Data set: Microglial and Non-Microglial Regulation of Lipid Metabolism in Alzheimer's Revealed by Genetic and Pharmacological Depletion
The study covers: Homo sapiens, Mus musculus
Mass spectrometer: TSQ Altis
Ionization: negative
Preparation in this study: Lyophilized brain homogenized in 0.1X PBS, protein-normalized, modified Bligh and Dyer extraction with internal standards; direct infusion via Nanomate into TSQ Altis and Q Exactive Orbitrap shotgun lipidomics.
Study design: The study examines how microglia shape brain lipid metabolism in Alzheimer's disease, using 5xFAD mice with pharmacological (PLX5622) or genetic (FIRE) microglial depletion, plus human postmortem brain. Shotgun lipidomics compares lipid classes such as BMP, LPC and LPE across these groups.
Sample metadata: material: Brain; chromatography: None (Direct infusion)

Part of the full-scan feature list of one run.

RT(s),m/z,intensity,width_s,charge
2,642.1,2.4e4,4,-
2,706.3,2.1e4,3,-
2,608.4,1.2e4,3,-
2,629.4,1.4e4,4,-
2,662.2,1.3e4,3,-
2,643.5,1.1e4,6,-
2,615.7,6.6e3,7,-
3,757.4,3.5e4,5,-
3,607.4,1.2e4,3,-
4,997.7,2.2e4,3,-
4,667.5,7.9e3,5,-
5,677.2,1.9e4,8,-
6,714.2,2.6e4,3,-
6,985.7,2.4e4,6,-
6,634.1,1.1e4,4,-
6,764.6,5.8e4,5,-
6,819.8,2.8e4,4,-
6,671.8,1.8e4,3,-
6,956.9,1.1e4,10,-
7,731.3,2.2e4,10,-
8,893.4,4.7e4,14,-
8,706.2,3.4e4,3,-
8,994.5,2.4e4,10,-
8,626.2,2.2e4,8,-
8,629.1,2.2e4,6,-
8,743.6,2.1e4,6,-
8,732.0,1.9e4,12,-
8,698.4,1.6e4,10,-
8,690.5,1.4e4,5,-
8,648.6,1.2e4,6,-
9,911.5,3.1e4,4,-
9,949.1,2.6e4,6,-
9,742.1,2.6e4,6,-
9,640.2,1.9e4,5,-
9,699.1,1.7e4,5,-
9,636.8,1.6e4,6,-
9,707.7,1.5e4,6,-
10,638.2,6.2e4,6,-
10,896.8,3.6e4,7,-
10,725.3,3.1e4,6,-
